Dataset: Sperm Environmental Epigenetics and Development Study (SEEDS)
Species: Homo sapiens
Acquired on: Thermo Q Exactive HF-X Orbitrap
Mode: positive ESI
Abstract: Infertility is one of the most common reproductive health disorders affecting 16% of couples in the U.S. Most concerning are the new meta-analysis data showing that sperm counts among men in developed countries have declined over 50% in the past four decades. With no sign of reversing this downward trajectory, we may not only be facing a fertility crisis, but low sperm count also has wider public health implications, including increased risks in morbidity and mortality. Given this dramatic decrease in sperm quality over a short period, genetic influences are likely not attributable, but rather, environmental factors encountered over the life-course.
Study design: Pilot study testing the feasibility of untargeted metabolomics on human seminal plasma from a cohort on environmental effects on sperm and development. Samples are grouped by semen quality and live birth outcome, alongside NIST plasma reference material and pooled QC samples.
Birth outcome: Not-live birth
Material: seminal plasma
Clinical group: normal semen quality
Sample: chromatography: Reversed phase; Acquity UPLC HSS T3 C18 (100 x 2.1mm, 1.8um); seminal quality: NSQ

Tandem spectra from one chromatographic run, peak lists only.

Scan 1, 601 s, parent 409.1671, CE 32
-----
[305.096,6%]
[329.121,14%]
[347.132,43%]
[347.220,16%]
[353.119,12%]
[355.138,18%]
[365.141,22%]
[373.148,82%]
[391.162,100%]
[395.233,8%]
-----

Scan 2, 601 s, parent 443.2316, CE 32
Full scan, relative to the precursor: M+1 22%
-----
[313.151,4%]
[331.158,21%]
[339.161,5%]
[349.168,30%]
[357.173,16%]
[375.184,16%]
[393.195,68%]
[411.205,100%]
[429.215,17%]
-----

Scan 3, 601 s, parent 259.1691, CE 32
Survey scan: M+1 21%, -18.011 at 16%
-----
[91.054,13%]
[105.070,16%]
[117.070,22%]
[131.086,100%]
[143.086,34%]
[145.101,51%]
[157.102,16%]
[159.117,16%]
[223.149,19%]
[245.046,13%]
-----

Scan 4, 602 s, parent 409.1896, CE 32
-----
[267.089,5%]
[329.121,8%]
[347.133,27%]
[353.123,5%]
[355.137,11%]
[365.142,14%]
[373.149,44%]
[391.163,64%]
[395.233,5%]
[409.186,100%]
-----

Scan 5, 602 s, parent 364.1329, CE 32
-----
[55.935,54%]
[72.937,34%]
[165.971,25%]
[283.060,20%]
[321.081,25%]
[328.111,23%]
[334.121,30%]
[336.140,31%]
[344.111,24%]
[346.125,100%]
-----

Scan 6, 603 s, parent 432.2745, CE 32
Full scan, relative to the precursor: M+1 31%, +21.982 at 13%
-----
[120.081,3%]
[174.127,2%]
[204.140,2%]
[207.127,3%]
[220.133,9%]
[232.132,3%]
[260.202,7%]
[305.197,5%]
[386.273,5%]
[432.275,100%]
-----

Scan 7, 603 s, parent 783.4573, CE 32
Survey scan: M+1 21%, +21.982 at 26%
-----
[129.104,32%]
[267.210,28%]
[349.171,39%]
[393.190,82%]
[411.202,100%]
[779.314,31%]
-----

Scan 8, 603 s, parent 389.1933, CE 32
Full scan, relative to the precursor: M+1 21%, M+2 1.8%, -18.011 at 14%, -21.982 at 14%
-----
[371.182,5%]
[389.193,100%]
-----

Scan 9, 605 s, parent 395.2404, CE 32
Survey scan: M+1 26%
-----
[96.097,8%]
[113.958,7%]
[207.100,9%]
[375.178,48%]
[377.238,100%]
-----

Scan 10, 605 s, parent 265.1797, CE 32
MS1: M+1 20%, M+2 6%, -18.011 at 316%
-----
[93.070,13%]
[95.086,15%]
[109.102,18%]
[117.070,13%]
[131.085,25%]
[145.101,17%]
[187.148,43%]
[219.175,15%]
[229.158,21%]
[247.169,100%]
-----

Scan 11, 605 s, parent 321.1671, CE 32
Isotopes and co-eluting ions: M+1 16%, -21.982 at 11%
-----
[216.874,2%]
[285.148,3%]
[303.162,7%]
[306.949,2%]
[321.169,100%]
-----

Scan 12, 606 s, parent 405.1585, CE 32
-----
[303.156,24%]
[317.093,13%]
[335.105,26%]
[353.107,7%]
[369.133,5%]
[373.199,100%]
[387.136,25%]
-----

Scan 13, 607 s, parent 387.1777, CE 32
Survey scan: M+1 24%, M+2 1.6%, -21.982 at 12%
-----
[369.167,6%]
[387.178,100%]
-----

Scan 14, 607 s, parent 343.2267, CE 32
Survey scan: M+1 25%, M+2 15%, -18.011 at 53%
-----
[81.070,13%]
[131.086,15%]
[145.102,13%]
[157.101,14%]
[169.101,14%]
[171.117,15%]
[285.186,13%]
[307.206,21%]
[325.216,58%]
[343.230,100%]
-----

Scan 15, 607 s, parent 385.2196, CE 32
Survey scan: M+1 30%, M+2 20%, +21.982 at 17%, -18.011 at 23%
-----
[64.948,1%]
[81.070,2%]
[221.147,1%]
[283.136,2%]
[302.756,1%]
[341.141,2%]
[359.150,1%]
[367.111,2%]
[367.201,2%]
[385.220,100%]
-----

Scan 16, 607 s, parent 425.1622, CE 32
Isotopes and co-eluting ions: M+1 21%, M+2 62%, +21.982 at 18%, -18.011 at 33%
-----
[287.074,10%]
[313.089,13%]
[331.096,17%]
[337.098,9%]
[345.118,28%]
[363.124,51%]
[371.128,28%]
[389.139,43%]
[393.204,13%]
[407.152,100%]
-----

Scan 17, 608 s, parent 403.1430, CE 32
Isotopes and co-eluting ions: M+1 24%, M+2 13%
-----
[259.065,4%]
[277.075,4%]
[289.075,6%]
[301.141,5%]
[341.141,10%]
[359.153,7%]
[367.116,10%]
[371.184,23%]
[385.131,100%]
-----

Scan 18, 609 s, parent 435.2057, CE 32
-----
[355.160,14%]
[373.169,42%]
[381.167,11%]
[385.132,100%]
[391.169,11%]
[399.187,17%]
[403.142,89%]
[417.197,39%]
[421.143,10%]
[426.321,12%]
-----

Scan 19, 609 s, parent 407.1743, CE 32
-----
[241.074,5%]
[267.089,6%]
[319.120,22%]
[337.133,38%]
[345.132,12%]
[363.127,7%]
[371.148,16%]
[375.216,16%]
[389.162,48%]
[407.170,100%]
-----

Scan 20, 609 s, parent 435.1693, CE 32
-----
[355.159,15%]
[373.167,47%]
[381.177,14%]
[385.131,100%]
[391.167,10%]
[399.186,14%]
[403.142,87%]
[417.185,30%]
[421.156,13%]
[426.321,14%]
-----

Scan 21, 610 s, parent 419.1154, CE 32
-----
[275.038,7%]
[289.055,7%]
[329.087,7%]
[341.215,7%]
[369.142,19%]
[383.094,33%]
[383.194,7%]
[387.158,37%]
[401.107,100%]
[401.230,79%]
-----

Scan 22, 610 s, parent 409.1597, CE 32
-----
[241.076,8%]
[267.091,8%]
[303.167,8%]
[315.127,9%]
[317.102,6%]
[333.138,14%]
[347.151,19%]
[355.158,9%]
[373.169,32%]
[391.179,100%]
-----

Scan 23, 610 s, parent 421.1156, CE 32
-----
[81.070,20%]
[321.186,14%]
[339.200,27%]
[357.206,35%]
[367.191,15%]
[375.216,15%]
[389.167,100%]
[403.110,35%]
[403.216,30%]
[407.167,21%]
-----

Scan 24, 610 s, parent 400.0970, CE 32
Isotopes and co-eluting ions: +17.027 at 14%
-----
[117.066,59%]
[368.227,62%]
[400.100,100%]
-----

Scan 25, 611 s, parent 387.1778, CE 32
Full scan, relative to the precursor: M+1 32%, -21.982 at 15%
-----
[97.077,1%]
[208.828,1%]
[247.063,2%]
[259.069,1%]
[265.076,1%]
[299.097,4%]
[317.105,3%]
[327.771,1%]
[369.137,20%]
[387.175,100%]
-----

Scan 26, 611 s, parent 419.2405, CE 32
-----
[317.104,9%]
[369.137,20%]
[383.093,5%]
[387.149,57%]
[399.171,7%]
[401.101,8%]
[401.234,25%]
[419.246,100%]
-----

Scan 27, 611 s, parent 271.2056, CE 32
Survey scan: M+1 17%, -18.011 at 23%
-----
[117.070,44%]
[131.086,68%]
[143.085,38%]
[145.101,77%]
[157.101,38%]
[159.117,100%]
[171.116,50%]
[173.132,67%]
[201.128,55%]
[253.203,67%]
-----

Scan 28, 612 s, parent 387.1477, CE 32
-----
[56.965,7%]
[185.050,5%]
[247.065,7%]
[265.076,9%]
[291.093,5%]
[299.096,25%]
[317.106,41%]
[351.122,5%]
[369.136,100%]
[373.165,5%]
-----

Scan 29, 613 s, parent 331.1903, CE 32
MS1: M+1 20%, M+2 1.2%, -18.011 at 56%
-----
[159.080,18%]
[171.080,14%]
[219.117,11%]
[229.123,10%]
[237.128,17%]
[255.138,9%]
[277.160,10%]
[295.170,24%]
[313.180,100%]
[331.195,62%]
-----

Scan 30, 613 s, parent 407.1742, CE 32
-----
[223.062,7%]
[267.088,8%]
[319.123,41%]
[331.100,8%]
[337.133,58%]
[345.134,22%]
[363.124,7%]
[371.139,36%]
[375.215,23%]
[389.156,100%]
-----

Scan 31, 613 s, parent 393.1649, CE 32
-----
[375.219,100%]
-----

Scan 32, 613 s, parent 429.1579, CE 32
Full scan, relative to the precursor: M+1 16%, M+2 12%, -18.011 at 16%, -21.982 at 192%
-----
[176.986,19%]
[187.006,19%]
[191.001,21%]
[339.131,26%]
[341.141,16%]
[353.112,45%]
[393.160,22%]
[397.148,55%]
[409.137,18%]
[411.148,100%]
-----

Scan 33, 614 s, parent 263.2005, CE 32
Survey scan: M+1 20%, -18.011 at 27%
-----
[79.055,12%]
[81.070,13%]
[93.070,25%]
[95.085,15%]
[107.086,22%]
[121.101,25%]
[135.117,34%]
[147.117,10%]
[149.133,13%]
[263.203,100%]
-----

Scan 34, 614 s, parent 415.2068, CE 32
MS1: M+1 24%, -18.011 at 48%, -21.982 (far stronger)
-----
[379.188,16%]
[397.197,92%]
[415.208,100%]
-----

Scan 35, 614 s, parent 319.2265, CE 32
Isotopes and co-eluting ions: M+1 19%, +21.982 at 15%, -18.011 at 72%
-----
[105.070,18%]
[131.086,21%]
[145.102,30%]
[159.118,17%]
[218.869,25%]
[220.884,29%]
[261.185,33%]
[283.205,22%]
[301.215,100%]
[319.224,82%]
-----

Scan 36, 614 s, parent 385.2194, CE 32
-----
[132.012,2%]
[204.992,2%]
[283.130,6%]
[302.815,1%]
[315.064,2%]
[325.165,2%]
[339.183,2%]
[353.173,24%]
[371.174,2%]
[385.218,100%]
-----

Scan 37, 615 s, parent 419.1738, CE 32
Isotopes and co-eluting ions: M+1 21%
-----
[299.097,8%]
[317.110,9%]
[349.132,4%]
[369.137,49%]
[387.149,100%]
[401.165,6%]
[405.160,11%]
-----

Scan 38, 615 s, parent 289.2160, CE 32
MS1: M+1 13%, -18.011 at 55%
-----
[81.070,10%]
[93.070,9%]
[95.086,9%]
[105.070,14%]
[119.086,13%]
[133.101,15%]
[147.117,12%]
[161.132,11%]
[173.096,16%]
[289.220,100%]
-----

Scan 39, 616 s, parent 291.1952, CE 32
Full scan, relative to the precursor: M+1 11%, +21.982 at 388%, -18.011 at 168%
-----
[145.102,13%]
[149.096,13%]
[157.102,14%]
[175.112,24%]
[218.868,24%]
[220.885,11%]
[245.190,16%]
[255.175,14%]
[273.185,100%]
[291.199,64%]
-----

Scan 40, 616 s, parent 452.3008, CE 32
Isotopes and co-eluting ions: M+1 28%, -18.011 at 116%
-----
[50.966,1%]
[83.085,3%]
[93.070,4%]
[111.080,2%]
[276.197,2%]
[278.213,3%]
[324.219,5%]
[406.302,3%]
[434.293,4%]
[452.302,100%]
-----

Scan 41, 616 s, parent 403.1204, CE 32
-----
[301.138,22%]
[315.072,14%]
[315.158,5%]
[333.086,10%]
[371.180,100%]
[385.114,13%]
[385.204,10%]
[389.162,28%]
-----

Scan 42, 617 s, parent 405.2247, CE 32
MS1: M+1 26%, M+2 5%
-----
[263.038,5%]
[303.157,21%]
[317.091,9%]
[335.104,20%]
[353.104,4%]
[369.125,7%]
[373.198,100%]
[387.125,45%]
[391.180,4%]
-----

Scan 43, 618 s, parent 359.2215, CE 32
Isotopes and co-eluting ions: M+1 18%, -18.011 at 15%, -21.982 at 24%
-----
[81.069,21%]
[93.070,16%]
[145.101,20%]
[323.202,44%]
[341.221,100%]
-----

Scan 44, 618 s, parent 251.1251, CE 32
-----
[173.011,13%]
[188.971,25%]
[195.117,9%]
[205.123,10%]
[206.981,47%]
[209.132,11%]
[218.979,19%]
[233.119,10%]
[236.994,29%]
[251.127,100%]
-----

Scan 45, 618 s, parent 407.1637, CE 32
-----
[185.012,7%]
[267.089,6%]
[319.119,27%]
[335.113,5%]
[337.134,39%]
[345.134,12%]
[371.149,19%]
[375.213,15%]
[389.160,61%]
[407.169,100%]
-----

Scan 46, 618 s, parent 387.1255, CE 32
-----
[55.935,17%]
[72.938,15%]
[202.980,11%]
[220.990,19%]
[299.099,36%]
[315.105,25%]
[317.103,62%]
[355.180,33%]
[369.132,100%]
[373.187,32%]
-----

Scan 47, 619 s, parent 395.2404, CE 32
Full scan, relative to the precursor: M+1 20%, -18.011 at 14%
-----
[99.080,1%]
[169.142,1%]
[172.049,1%]
[279.101,4%]
[297.109,2%]
[303.189,2%]
[375.175,5%]
[377.151,6%]
[393.189,1%]
[395.238,100%]
-----

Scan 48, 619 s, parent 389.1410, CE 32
-----
[56.965,9%]
[165.021,7%]
[183.032,8%]
[247.064,17%]
[265.074,26%]
[273.080,52%]
[291.090,100%]
[305.104,6%]
[309.098,6%]
[371.153,70%]
-----

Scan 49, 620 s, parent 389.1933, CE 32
-----
[56.965,5%]
[165.023,5%]
[183.033,5%]
[247.065,5%]
[265.074,8%]
[273.080,48%]
[291.090,100%]
[305.109,5%]
[309.101,6%]
[371.154,39%]
-----

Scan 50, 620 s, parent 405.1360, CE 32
-----
[275.115,8%]
[289.052,42%]
[303.156,18%]
[307.062,30%]
[317.092,8%]
[335.102,14%]
[373.198,100%]
[387.126,22%]
[387.216,41%]
-----

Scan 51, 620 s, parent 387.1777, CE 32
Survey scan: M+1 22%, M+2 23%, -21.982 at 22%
-----
[204.995,15%]
[220.987,10%]
[267.046,10%]
[271.081,9%]
[315.105,12%]
[317.103,15%]
[355.184,10%]
[369.123,21%]
[373.186,16%]
[387.172,100%]
-----

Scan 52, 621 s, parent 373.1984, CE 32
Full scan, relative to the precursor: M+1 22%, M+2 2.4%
-----
[355.189,2%]
[373.199,100%]
-----

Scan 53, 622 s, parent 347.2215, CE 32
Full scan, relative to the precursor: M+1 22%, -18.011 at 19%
-----
[81.070,28%]
[131.086,31%]
[145.101,27%]
[213.127,30%]
[231.138,25%]
[279.175,39%]
[297.185,96%]
[315.196,82%]
[329.213,63%]
[347.225,100%]
-----

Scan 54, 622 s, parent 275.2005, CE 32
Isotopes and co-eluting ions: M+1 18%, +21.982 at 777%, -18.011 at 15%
-----
[81.070,6%]
[91.055,7%]
[105.070,11%]
[119.086,13%]
[133.101,9%]
[145.102,8%]
[147.117,15%]
[159.116,15%]
[161.131,8%]
[275.203,100%]
-----

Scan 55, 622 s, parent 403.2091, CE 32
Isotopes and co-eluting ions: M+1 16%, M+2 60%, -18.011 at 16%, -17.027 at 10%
-----
[329.106,5%]
[353.143,8%]
[371.153,100%]
[385.112,10%]
[386.127,8%]
[389.163,89%]
[403.205,77%]
-----

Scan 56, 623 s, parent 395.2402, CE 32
-----
[77.968,6%]
[116.991,5%]
[172.047,8%]
[279.098,8%]
[355.189,18%]
[377.167,100%]
-----

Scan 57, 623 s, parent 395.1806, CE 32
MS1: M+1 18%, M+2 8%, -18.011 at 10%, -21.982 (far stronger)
-----
[77.968,1%]
[116.992,1%]
[172.047,1%]
[279.098,1%]
[355.187,2%]
[359.168,1%]
[377.169,14%]
[395.177,100%]
-----

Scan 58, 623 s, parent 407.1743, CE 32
-----
[185.011,45%]
[203.021,21%]
[303.089,28%]
[307.084,13%]
[317.101,13%]
[321.099,33%]
[335.117,31%]
[375.191,14%]
[387.111,18%]
[389.125,100%]
-----

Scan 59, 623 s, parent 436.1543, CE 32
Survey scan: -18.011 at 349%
-----
[55.935,15%]
[262.029,13%]
[275.035,9%]
[330.091,9%]
[368.112,11%]
[372.158,15%]
[386.119,100%]
[390.166,40%]
[404.134,25%]
[418.152,13%]
-----

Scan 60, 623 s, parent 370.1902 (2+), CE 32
-----
[81.071,8%]
[213.129,18%]
[279.175,10%]
[297.184,32%]
[315.196,28%]
[334.165,13%]
[353.144,27%]
[372.158,22%]
[389.163,100%]
[390.166,9%]
-----

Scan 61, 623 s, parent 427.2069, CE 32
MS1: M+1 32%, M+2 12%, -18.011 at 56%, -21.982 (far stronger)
-----
[341.104,6%]
[359.107,18%]
[377.162,28%]
[395.127,100%]
[409.149,47%]
[413.141,9%]
[427.210,78%]
-----

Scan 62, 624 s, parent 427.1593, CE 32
-----
[289.060,5%]
[341.107,7%]
[359.104,17%]
[377.162,28%]
[395.127,100%]
[409.148,39%]
[413.139,11%]
-----

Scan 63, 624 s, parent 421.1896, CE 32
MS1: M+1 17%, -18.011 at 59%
-----
[247.063,4%]
[353.144,5%]
[371.153,42%]
[375.175,5%]
[389.163,100%]
[403.178,6%]
[421.189,11%]
-----

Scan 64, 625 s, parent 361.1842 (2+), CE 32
-----
[213.128,14%]
[279.172,6%]
[297.185,25%]
[315.197,15%]
[329.100,8%]
[334.168,16%]
[353.143,17%]
[371.153,100%]
[372.157,16%]
[389.162,37%]
-----

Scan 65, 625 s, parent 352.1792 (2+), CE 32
-----
[81.070,17%]
[99.080,23%]
[186.100,14%]
[200.115,11%]
[218.125,19%]
[280.178,16%]
[298.188,46%]
[316.199,100%]
[334.209,65%]
[371.152,33%]
-----

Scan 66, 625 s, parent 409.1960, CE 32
-----
[175.007,18%]
[187.006,37%]
[205.019,22%]
[305.086,32%]
[323.094,35%]
[337.113,35%]
[359.120,25%]
[377.181,100%]
[391.116,84%]
[395.165,98%]
-----

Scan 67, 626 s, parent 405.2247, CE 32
-----
[72.937,7%]
[263.037,18%]
[281.046,10%]
[289.052,20%]
[303.159,8%]
[307.059,11%]
[355.177,5%]
[369.115,36%]
[373.197,41%]
[387.125,100%]
-----

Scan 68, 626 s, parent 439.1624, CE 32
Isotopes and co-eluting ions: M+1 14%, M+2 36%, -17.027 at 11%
-----
[185.012,20%]
[279.054,16%]
[291.053,33%]
[303.091,20%]
[317.098,15%]
[321.094,28%]
[335.118,30%]
[389.125,100%]
[407.143,62%]
[421.197,67%]
-----

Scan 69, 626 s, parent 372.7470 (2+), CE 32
-----
[56.367,31%]
[60.276,32%]
[112.154,30%]
[355.184,100%]
[398.843,38%]
-----

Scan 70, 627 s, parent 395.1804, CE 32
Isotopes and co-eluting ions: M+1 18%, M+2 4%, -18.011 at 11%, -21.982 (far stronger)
-----
[99.080,12%]
[172.046,14%]
[279.096,57%]
[297.102,17%]
[315.072,10%]
[349.254,23%]
[355.177,13%]
[375.167,21%]
[377.165,100%]
[377.257,12%]
-----

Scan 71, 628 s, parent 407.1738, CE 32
-----
[185.012,9%]
[203.021,8%]
[291.050,22%]
[319.121,16%]
[337.134,28%]
[345.132,9%]
[371.153,15%]
[375.212,14%]
[389.160,50%]
[407.168,100%]
-----

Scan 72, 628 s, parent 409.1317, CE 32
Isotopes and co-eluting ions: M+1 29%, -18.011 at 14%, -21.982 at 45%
-----
[187.008,36%]
[191.002,16%]
[205.018,22%]
[293.048,100%]
[337.097,16%]
[347.154,42%]
[373.168,25%]
[377.146,26%]
[391.194,66%]
[395.132,24%]
-----

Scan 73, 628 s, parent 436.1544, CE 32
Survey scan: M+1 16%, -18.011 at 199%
-----
[166.087,28%]
[210.113,19%]
[288.046,21%]
[346.235,15%]
[374.244,17%]
[386.121,23%]
[389.288,14%]
[392.245,100%]
[404.131,26%]
[418.253,15%]
-----

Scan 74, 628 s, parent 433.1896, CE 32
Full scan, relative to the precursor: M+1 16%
-----
[56.965,2%]
[209.047,3%]
[225.040,2%]
[273.074,2%]
[291.085,4%]
[345.174,4%]
[371.165,2%]
[397.167,12%]
[415.184,28%]
[433.187,100%]
-----

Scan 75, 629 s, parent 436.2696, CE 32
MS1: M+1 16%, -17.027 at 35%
-----
[166.087,7%]
[210.113,5%]
[288.050,3%]
[374.239,6%]
[375.188,10%]
[390.269,4%]
[392.246,27%]
[404.135,6%]
[419.212,8%]
[436.271,100%]
-----

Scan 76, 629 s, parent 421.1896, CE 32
-----
[291.090,9%]
[359.219,6%]
[367.204,5%]
[371.154,25%]
[385.222,5%]
[389.164,39%]
[403.253,100%]
[407.179,8%]
-----

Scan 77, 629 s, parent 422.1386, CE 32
-----
[268.039,8%]
[316.077,7%]
[334.084,21%]
[352.099,13%]
[359.216,7%]
[372.157,9%]
[377.104,21%]
[390.167,12%]
[403.245,100%]
[404.254,52%]
-----

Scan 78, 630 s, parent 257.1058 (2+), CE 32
-----
[84.960,9%]
[143.087,10%]
[159.081,8%]
[224.920,12%]
[225.080,22%]
[239.144,8%]
[242.930,41%]
[243.091,100%]
[257.102,6%]
[261.101,19%]
-----

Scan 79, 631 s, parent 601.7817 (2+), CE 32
-----
[86.096,51%]
[120.081,40%]
[132.102,23%]
[201.124,100%]
[229.118,24%]
[583.317,18%]
[827.370,21%]
[958.377,15%]
[974.449,42%]
[975.442,13%]
-----

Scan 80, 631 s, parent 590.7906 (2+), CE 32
-----
[84.044,12%]
[86.096,100%]
[120.081,42%]
[132.103,47%]
[201.123,78%]
[229.119,27%]
[245.187,11%]
[358.159,9%]
[672.206,8%]
-----

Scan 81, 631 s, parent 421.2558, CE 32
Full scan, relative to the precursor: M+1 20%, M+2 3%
-----
[135.082,1%]
[273.080,1%]
[291.093,2%]
[367.196,3%]
[371.152,9%]
[385.224,2%]
[389.162,16%]
[403.259,15%]
[407.169,2%]
[421.260,100%]
-----

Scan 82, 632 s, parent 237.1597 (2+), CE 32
-----
[73.047,10%]
[81.070,7%]
[107.052,9%]
[179.107,10%]
[207.032,7%]
[207.069,21%]
[222.974,10%]
[223.063,100%]
[228.155,15%]
[244.206,7%]
-----

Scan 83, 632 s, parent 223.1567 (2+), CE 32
-----
[207.033,7%]
[225.043,100%]
[227.022,10%]
-----

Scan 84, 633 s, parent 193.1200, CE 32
-----
[72.937,26%]
[84.960,100%]
[116.962,38%]
[132.958,48%]
[133.018,30%]
[146.968,26%]
[160.953,28%]
[161.012,99%]
[178.963,17%]
[179.022,30%]
-----

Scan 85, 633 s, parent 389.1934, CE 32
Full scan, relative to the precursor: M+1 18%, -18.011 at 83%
-----
[56.965,1%]
[262.119,1%]
[273.082,1%]
[291.093,1%]
[313.110,1%]
[329.112,1%]
[331.122,2%]
[353.142,1%]
[371.155,20%]
[389.190,100%]
-----

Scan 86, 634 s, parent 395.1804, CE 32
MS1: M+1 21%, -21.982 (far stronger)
-----
[116.991,1%]
[120.901,1%]
[211.011,1%]
[227.076,1%]
[279.100,1%]
[341.207,1%]
[375.167,3%]
[377.164,6%]
[395.175,100%]
-----

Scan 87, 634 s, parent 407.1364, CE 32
-----
[185.012,16%]
[319.122,38%]
[331.086,19%]
[335.116,18%]
[337.134,66%]
[371.149,27%]
[374.202,18%]
[375.215,49%]
[388.220,37%]
[389.153,100%]
-----

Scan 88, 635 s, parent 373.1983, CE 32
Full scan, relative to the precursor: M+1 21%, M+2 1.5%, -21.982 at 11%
-----
[355.186,4%]
[373.199,100%]
-----

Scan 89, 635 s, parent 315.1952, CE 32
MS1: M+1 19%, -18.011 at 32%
-----
[81.070,8%]
[143.086,8%]
[185.096,13%]
[195.117,8%]
[201.128,11%]
[213.128,13%]
[231.137,11%]
[279.174,15%]
[297.185,44%]
[315.194,100%]
-----

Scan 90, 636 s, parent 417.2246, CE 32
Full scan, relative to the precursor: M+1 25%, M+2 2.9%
-----
[399.215,5%]
[417.225,100%]
-----

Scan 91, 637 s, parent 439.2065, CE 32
-----
[185.011,9%]
[265.077,6%]
[363.111,8%]
[375.179,6%]
[389.136,36%]
[393.175,15%]
[403.173,16%]
[407.153,18%]
[421.182,100%]
[439.206,59%]
-----

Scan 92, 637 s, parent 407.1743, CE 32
-----
[319.124,11%]
[331.087,7%]
[335.117,7%]
[337.134,19%]
[357.186,11%]
[371.137,27%]
[375.206,36%]
[389.146,100%]
[389.231,24%]
[393.185,12%]
-----

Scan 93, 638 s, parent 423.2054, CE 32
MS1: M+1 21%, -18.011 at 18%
-----
[355.158,8%]
[373.169,41%]
[391.179,100%]
[405.196,5%]
[409.190,13%]
[423.205,7%]
-----

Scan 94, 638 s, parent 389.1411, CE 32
-----
[145.065,3%]
[204.993,3%]
[229.031,3%]
[319.125,3%]
[353.126,3%]
[357.192,5%]
[371.136,34%]
[375.202,9%]
[387.125,2%]
[389.139,100%]
-----

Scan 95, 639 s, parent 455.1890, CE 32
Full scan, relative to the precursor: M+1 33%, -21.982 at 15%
-----
[322.200,1%]
[340.208,1%]
[377.182,1%]
[381.738,1%]
[391.171,2%]
[395.192,2%]
[397.198,10%]
[455.187,100%]
-----

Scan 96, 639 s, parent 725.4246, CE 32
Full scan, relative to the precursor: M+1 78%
-----
[355.182,7%]
[373.198,100%]
[375.214,62%]
[391.177,4%]
-----

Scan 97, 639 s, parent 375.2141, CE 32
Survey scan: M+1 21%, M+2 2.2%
-----
[357.203,2%]
[375.214,100%]
-----

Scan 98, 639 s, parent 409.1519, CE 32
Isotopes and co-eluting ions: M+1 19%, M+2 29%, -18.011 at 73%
-----
[187.029,8%]
[189.005,9%]
[211.027,9%]
[223.027,7%]
[311.080,8%]
[373.169,35%]
[377.187,14%]
[389.127,28%]
[391.175,100%]
[395.175,12%]
-----

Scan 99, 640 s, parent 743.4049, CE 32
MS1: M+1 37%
-----
[331.122,5%]
[355.157,9%]
[373.168,50%]
[391.179,100%]
[409.189,11%]
[743.404,35%]
-----

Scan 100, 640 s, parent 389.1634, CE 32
-----
[72.936,5%]
[145.063,5%]
[204.994,6%]
[229.031,8%]
[319.114,5%]
[353.137,9%]
[357.193,12%]
[371.143,100%]
[375.201,21%]
[387.119,5%]
-----

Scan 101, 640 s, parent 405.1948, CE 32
-----
[355.160,9%]
[373.171,58%]
[387.120,8%]
[391.179,100%]
-----

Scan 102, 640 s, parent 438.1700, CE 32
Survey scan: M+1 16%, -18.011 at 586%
-----
[55.935,11%]
[296.074,8%]
[344.105,12%]
[362.117,12%]
[374.173,35%]
[388.137,45%]
[392.183,100%]
[406.146,38%]
[410.181,10%]
[420.167,10%]
-----

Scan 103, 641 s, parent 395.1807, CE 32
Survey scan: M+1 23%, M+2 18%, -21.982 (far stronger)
-----
[283.200,6%]
[301.113,10%]
[355.187,8%]
[363.155,9%]
[375.172,15%]
[377.165,100%]
[381.158,10%]
-----

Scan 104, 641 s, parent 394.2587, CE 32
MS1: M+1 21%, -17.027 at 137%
-----
[294.168,100%]
[376.230,81%]
[377.166,58%]
-----

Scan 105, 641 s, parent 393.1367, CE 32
-----
[100.941,12%]
[141.019,15%]
[149.026,13%]
[171.081,13%]
[217.091,32%]
[295.116,22%]
[375.228,100%]
[379.194,32%]
-----

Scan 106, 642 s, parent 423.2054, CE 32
-----
[275.095,26%]
[293.106,69%]
[311.119,10%]
[323.172,7%]
[355.160,5%]
[373.168,31%]
[391.180,100%]
[405.187,7%]
[409.186,16%]
-----

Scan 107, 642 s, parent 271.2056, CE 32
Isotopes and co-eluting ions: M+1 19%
-----
[81.070,7%]
[117.070,6%]
[131.086,9%]
[145.102,9%]
[157.101,5%]
[159.117,11%]
[171.117,5%]
[201.127,12%]
[253.195,5%]
[271.209,100%]
-----

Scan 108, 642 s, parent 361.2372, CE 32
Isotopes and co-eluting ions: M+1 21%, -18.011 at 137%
-----
[71.049,22%]
[81.070,24%]
[113.060,34%]
[131.086,28%]
[145.101,22%]
[157.102,19%]
[307.206,24%]
[325.216,67%]
[343.227,100%]
[361.242,74%]
-----

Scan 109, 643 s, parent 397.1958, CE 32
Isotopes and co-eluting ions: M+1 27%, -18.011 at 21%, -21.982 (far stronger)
-----
[57.075,1%]
[281.113,4%]
[291.074,1%]
[299.126,2%]
[361.133,1%]
[377.180,2%]
[379.191,5%]
[397.197,100%]
-----

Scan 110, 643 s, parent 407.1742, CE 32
-----
[265.059,6%]
[273.057,9%]
[283.061,19%]
[291.069,12%]
[309.077,32%]
[319.120,8%]
[337.140,12%]
[371.133,35%]
[375.214,16%]
[389.140,100%]
-----

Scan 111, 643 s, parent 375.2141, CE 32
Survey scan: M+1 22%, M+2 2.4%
-----
[357.205,2%]
[375.214,100%]
-----

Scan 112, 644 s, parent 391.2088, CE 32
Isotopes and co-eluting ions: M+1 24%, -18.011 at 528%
-----
[149.023,16%]
[167.037,4%]
[249.081,16%]
[267.091,27%]
[275.095,31%]
[293.106,67%]
[311.118,11%]
[329.144,6%]
[355.157,18%]
[373.169,100%]
-----

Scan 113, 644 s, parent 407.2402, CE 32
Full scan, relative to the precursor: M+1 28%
-----
[273.057,1%]
[283.061,1%]
[291.068,1%]
[309.077,3%]
[337.134,1%]
[371.138,2%]
[375.215,1%]
[389.144,7%]
[389.234,3%]
[407.242,100%]
-----

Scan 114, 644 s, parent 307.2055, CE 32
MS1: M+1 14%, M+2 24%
-----
[84.960,5%]
[127.877,5%]
[209.134,5%]
[249.162,8%]
[275.099,26%]
[289.192,17%]
[293.107,100%]
-----

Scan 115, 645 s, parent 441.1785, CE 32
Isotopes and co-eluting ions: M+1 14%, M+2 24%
-----
[170.995,24%]
[174.990,20%]
[185.011,19%]
[189.005,30%]
[265.072,19%]
[389.125,28%]
[391.139,49%]
[409.156,20%]
[421.152,80%]
[423.165,100%]
-----

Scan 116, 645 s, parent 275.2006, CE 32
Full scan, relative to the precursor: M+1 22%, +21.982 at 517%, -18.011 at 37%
-----
[91.054,53%]
[105.070,100%]
[119.086,82%]
[131.085,47%]
[133.102,76%]
[145.101,49%]
[147.080,50%]
[147.117,87%]
[159.117,61%]
[257.144,66%]
-----

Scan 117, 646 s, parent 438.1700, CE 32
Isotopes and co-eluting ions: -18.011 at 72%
-----
[308.074,14%]
[344.109,21%]
[370.133,22%]
[377.103,26%]
[388.141,36%]
[394.258,12%]
[402.156,17%]
[406.162,13%]
[420.169,100%]
[438.176,19%]
-----

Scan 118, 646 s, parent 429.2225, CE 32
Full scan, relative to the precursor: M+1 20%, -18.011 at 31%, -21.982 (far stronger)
-----
[379.189,17%]
[397.197,83%]
[429.223,100%]
-----
